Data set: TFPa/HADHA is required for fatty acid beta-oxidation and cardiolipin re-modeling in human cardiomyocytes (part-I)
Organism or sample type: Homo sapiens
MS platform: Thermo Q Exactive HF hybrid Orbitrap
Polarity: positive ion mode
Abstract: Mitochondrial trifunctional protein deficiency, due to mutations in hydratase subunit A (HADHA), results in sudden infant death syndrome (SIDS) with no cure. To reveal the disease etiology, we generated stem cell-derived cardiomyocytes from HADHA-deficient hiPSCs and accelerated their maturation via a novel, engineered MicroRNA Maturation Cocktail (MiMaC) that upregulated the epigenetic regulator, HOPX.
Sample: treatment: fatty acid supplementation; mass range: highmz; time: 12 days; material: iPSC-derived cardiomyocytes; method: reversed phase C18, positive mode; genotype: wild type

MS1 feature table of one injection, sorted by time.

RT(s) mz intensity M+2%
352 1844.8510 9.2e4 -
352 1519.6001 8.8e4 -
352 1839.8555 8.7e4 -
352 1814.3451 8.2e4 -
352 1867.8550 8.2e4 -
352 1824.3462 8.2e4 -
352 1496.5765 7.8e4 90
352 1845.3532 7.8e4 -
352 1834.8477 7.0e4 -
352 1436.1060 6.7e4 -
352 1857.3514 6.3e4 -
352 1509.5793 5.9e4 -
352 1938.8887 5.5e4 -
352 1935.3825 5.2e4 -
352 1530.5855 5.1e4 -
352 1533.6166 5.0e4 -
352 1929.8846 4.5e4 -
352 1936.8646 3.8e4 -
352 1860.8623 1.4e5 -
352 1485.5844 1.3e5 59
352 1870.3688 1.1e5 -
352 1474.5887 9.4e4 -
352 1839.3504 8.8e4 -
352 1499.5985 7.3e4 -
352 1442.0930 4.9e4 -
353 1612.1575 3.7e5 60
353 1676.2548 2.8e5 51
353 1415.0019 2.0e5 -
353 1476.5757 1.8e5 -
353 1582.1849 1.6e5 -
353 1840.8638 1.6e5 -
353 1816.3543 1.5e5 -
353 1895.3792 1.4e5 -
353 1510.5883 1.1e5 83
353 1898.3703 1.1e5 -
353 1896.8797 1.0e5 -
353 1529.2019 1.8e5 -
353 1650.2360 1.8e5 68
353 1597.2564 1.7e5 -
353 1868.3742 1.4e5 -
353 1502.5956 1.4e5 -
353 1535.5997 1.2e5 -
353 1434.1074 8.7e4 -
353 1465.5865 7.9e4 -
354 1900.8924 2.6e5 -
354 1510.1315 2.6e5 -
354 1485.1161 2.3e5 -
354 1901.3735 2.1e5 -
354 1535.1631 1.8e5 -
354 1490.6005 1.3e5 -
354 1501.0746 1.2e5 -
354 1329.8606 1.1e5 -
354 1856.3845 9.9e4 -
354 1619.2041 9.6e4 -
354 1885.3531 8.0e4 -
354 1571.2430 7.8e4 -
354 1922.3719 7.5e4 -
354 1239.8287 7.4e4 -
354 1625.2251 7.4e4 -
354 1932.3640 6.6e4 -
354 1854.8655 1.3e5 -
354 1266.8453 6.6e4 -
355 1616.2012 3.6e5 56
355 1594.1296 3.5e5 -
355 1499.1313 2.9e5 -
355 1515.5890 2.5e5 -
355 1487.1859 2.3e5 42
355 1504.3944 1.7e5 -
355 1911.3718 1.4e5 -
355 1855.3715 1.4e5 -
355 1503.6017 1.3e5 -
355 1899.3737 1.3e5 -
355 1869.3687 1.1e5 -
355 1523.5854 9.3e4 -
355 1530.6326 6.8e4 -
355 1936.3898 6.2e4 -
356 1878.8671 2.4e5 -
356 1519.1286 2.4e5 -
356 1486.1128 2.2e5 -
356 1558.1400 1.8e5 -
356 1908.8768 1.4e5 -
356 1855.8809 1.2e5 -
356 1926.8786 7.7e4 -
356 1870.8756 6.3e4 -
356 1526.5927 2.4e5 73
356 1504.6006 1.5e5 -
356 1514.3717 1.3e5 -
356 1537.5840 1.2e5 -
356 1351.8447 8.3e4 33
356 1872.3863 6.2e4 -
357 1916.3804 2.0e5 102
357 1514.5798 1.5e5 -
357 1868.8801 1.4e5 -
357 1912.9077 2.5e5 -
357 1531.6137 2.5e5 57
357 1907.3963 2.5e5 90
357 1906.8933 2.3e5 99
357 1544.6194 2.3e5 -
357 1901.3977 2.1e5 -
357 1918.9049 2.0e5 -
357 1912.3811 1.9e5 -
357 1542.6065 1.9e5 -
357 1915.8806 1.8e5 -
357 1519.6155 1.8e5 -
357 1928.8959 1.6e5 -
357 1535.2068 1.5e5 -
357 1925.3911 1.5e5 -
357 1539.5969 1.4e5 -
357 1889.3863 1.4e5 -
357 1899.8860 1.3e5 -
357 1882.8848 9.2e4 -
357 1521.8981 9.0e4 -
357 1887.8987 8.5e4 -
357 1517.6102 8.3e4 -
357 1506.6057 5.4e4 -
357 1558.1048 3.4e5 -
357 1555.1257 2.8e5 -
357 1560.2096 2.6e5 -
357 1571.1430 2.5e5 -
357 1913.4088 2.0e5 -
357 1536.6385 1.9e5 -
357 1487.1057 1.6e5 -
357 1553.6229 1.5e5 -
357 1933.4058 1.5e5 -
357 1932.9005 1.4e5 -
357 1940.4088 1.2e5 -
357 1556.6201 9.9e4 -
357 1579.1153 9.7e4 -
357 1507.6100 9.4e4 66
357 1628.2502 9.3e4 -
357 1524.6335 8.1e4 -
357 1872.8906 7.7e4 -
357 1564.6082 6.6e4 -
357 1524.4160 6.1e4 -
357 1952.4120 5.8e4 -
357 1617.1026 5.4e4 -
357 1967.3986 4.5e4 -
358 1580.1484 2.8e5 -
358 1535.1093 2.7e5 -
358 1549.6485 1.9e5 -
358 1938.9333 1.4e5 -
358 1936.4251 1.3e5 -
358 1525.6417 1.2e5 -
358 1939.4428 1.2e5 -
358 1546.6271 1.2e5 -
358 1945.9186 1.2e5 97
358 1927.9262 1.2e5 -
358 1936.9356 1.1e5 -
358 1558.6471 1.0e5 96
358 1552.6084 9.3e4 -
358 1955.4075 7.4e4 -
358 1518.6061 5.4e4 -
358 1570.1333 2.6e5 -
358 1588.1588 2.6e5 -
358 1584.1084 2.5e5 35
358 1929.9381 1.1e5 -
358 1610.1397 9.5e4 -
358 1919.4329 9.4e4 -
359 1926.9376 8.6e4 -
359 1595.2419 2.7e5 69
359 1567.6784 2.2e5 -
359 1953.4563 1.3e5 -
359 1931.9489 1.0e5 -
359 1947.9740 1.0e5 -
359 1227.9580 9.6e4 -
359 1937.9557 7.9e4 -
359 1226.3530 4.8e4 -
360 1583.1815 2.3e5 -
360 1578.6898 2.1e5 -
360 1944.9628 1.8e5 -
360 1956.4677 1.5e5 88
360 1605.1813 1.5e5 -
360 1555.6678 1.5e5 -
360 1202.9158 1.4e5 -
360 1547.2444 1.4e5 -
360 1954.9540 1.3e5 -
360 1208.9024 1.2e5 -
360 1964.4832 1.1e5 -
360 1225.8590 8.3e4 -
360 1228.4571 5.9e4 -
360 1592.6937 3.5e5 -
360 1585.6959 2.9e5 -
360 1557.1804 2.6e5 -
360 1973.4752 2.5e5 -
360 1979.9947 2.3e5 -
360 1590.6974 2.2e5 -
360 1609.7422 2.1e5 -
360 1944.4649 1.9e5 -
360 1551.6522 1.7e5 -
360 1575.6950 1.7e5 -
360 1539.6557 1.6e5 -
360 1942.9535 1.4e5 -
360 1244.9087 1.3e5 -
360 1561.6629 1.3e5 -
360 1608.6500 1.3e5 -
360 1950.4920 1.3e5 -
360 1522.1984 1.2e5 -
360 1534.2100 1.2e5 -
360 1946.4661 1.0e5 -
360 1231.8848 1.0e5 -
